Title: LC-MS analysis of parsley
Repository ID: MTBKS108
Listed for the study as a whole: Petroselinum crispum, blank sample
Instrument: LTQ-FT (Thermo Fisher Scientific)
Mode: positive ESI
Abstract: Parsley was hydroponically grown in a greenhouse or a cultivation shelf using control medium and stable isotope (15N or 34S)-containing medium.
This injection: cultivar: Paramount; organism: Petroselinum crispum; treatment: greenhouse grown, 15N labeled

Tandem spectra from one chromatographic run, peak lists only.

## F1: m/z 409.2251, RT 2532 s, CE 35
107.8735   74%
112.8554   64%
167.8012   56%
167.8356   67%
170.9781   56%
176.8191   73%
176.8242   58%
176.8445   56%
176.8537   63%
177.9150   89%
179.8756   79%
196.0434   100%
196.0654   81%
216.2111   63%
224.9341   64%
224.9550   69%
271.3414   72%
277.7453   90%
277.7953   65%
287.2055   61%
287.2913   71%
356.3733   65%

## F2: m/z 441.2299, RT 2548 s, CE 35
128.1110   3%
147.0442   13%
205.0993   62%
245.0634   7%
267.7153   3%
271.0421   10%
277.1696   14%
288.9776   3%
289.0534   74%
294.1783   3%
294.1971   4%
295.1934   100%
321.1735   6%
334.8563   5%
355.1755   5%
381.0523   7%
381.9414   4%
395.7476   3%
397.1843   37%
414.4144   3%
423.1668   4%
423.2036   10%

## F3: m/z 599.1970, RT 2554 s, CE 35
158.0632   38%
170.9771   56%
199.1012   40%
373.0808   40%
373.1472   34%
430.6597   34%
480.4605   60%
514.6760   56%
525.9493   34%
526.1690   93%
526.2048   100%
552.4903   62%
552.5140   67%
581.1124   37%
581.1857   62%

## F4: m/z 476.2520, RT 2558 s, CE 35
158.8615   25%
163.9228   21%
183.1112   23%
188.9207   20%
213.9015   30%
251.1249   28%
253.1078   32%
257.2293   28%
268.9243   22%
268.9791   21%
334.8560   55%
335.1901   33%
335.2787   21%
360.3691   21%
368.1049   20%
379.3766   21%
409.2686   79%
415.9995   21%
423.1471   23%
423.2048   100%
450.8239   20%
451.0751   22%

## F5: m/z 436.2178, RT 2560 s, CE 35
152.9536   52%
152.9629   55%
161.0082   44%
169.9638   45%
169.9766   42%
240.2091   49%
240.2563   62%
252.7185   55%
316.9823   46%
328.8987   44%
328.9433   58%
370.6981   51%
370.8060   58%
381.1375   50%
413.8112   50%
413.8651   49%
416.2877   50%
432.0486   44%
434.3268   100%

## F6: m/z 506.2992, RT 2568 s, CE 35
279.1252   2%
306.9475   2%
381.0435   3%
411.2022   8%
453.2508   100%
502.2738   2%

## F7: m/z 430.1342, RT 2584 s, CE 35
111.1118   12%
116.1051   13%
140.1197   12%
140.1283   12%
143.8123   13%
143.8275   14%
161.1069   15%
167.9177   18%
231.0502   54%
249.0609   47%
250.7166   18%
290.8951   12%
290.9493   11%
290.9697   15%
315.7373   23%
315.7601   15%
366.0113   19%
375.1072   17%
381.0552   28%
385.2430   100%
409.2808   20%
428.3875   12%

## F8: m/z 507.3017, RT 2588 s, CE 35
280.1322   2%
409.2705   3%
411.2024   4%
412.2092   6%
453.2523   52%
454.2555   100%

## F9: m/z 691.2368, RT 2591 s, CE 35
247.1313   4%
253.1207   6%
271.0606   9%
271.1310   100%
272.1346   8%
273.1466   2%
289.1416   19%
379.0811   4%
385.1629   11%
403.1734   12%
421.1839   39%
457.1132   4%
475.1237   2%
526.1890   4%
559.1953   23%

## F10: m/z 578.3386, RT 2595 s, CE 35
168.1105   3%
177.9789   2%
206.8884   3%
238.9372   3%
238.9523   2%
259.2137   3%
315.7270   7%
381.0468   10%
409.2714   8%
435.0011   2%
437.5298   3%
482.9784   4%
483.3710   3%
488.7657   2%
488.9307   3%
526.0221   4%
526.2017   17%
551.2186   2%
553.7756   4%
554.1121   3%
560.8670   3%
561.3135   100%

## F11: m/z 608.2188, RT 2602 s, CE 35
158.1072   31%
164.1828   50%
169.9233   28%
169.9397   28%
174.8396   37%
218.8980   26%
218.9259   26%
375.8066   33%
378.3421   36%
378.4161   34%
381.0463   100%
381.8338   28%
395.0004   34%
397.6967   28%
409.2703   76%
409.3328   29%
440.7085   26%
468.0775   29%
468.1778   34%
468.2990   40%

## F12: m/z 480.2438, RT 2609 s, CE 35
122.9833   19%
142.0609   10%
197.1173   30%
214.0668   12%
225.9436   12%
231.0668   9%
231.1223   10%
232.1092   16%
289.2970   18%
331.1470   60%
332.1512   100%
334.7599   10%
334.8492   12%
334.8697   19%
358.1376   24%
409.1530   24%
409.2542   12%
409.2886   26%
441.8202   11%
442.0234   18%
442.0631   9%
445.1719   33%
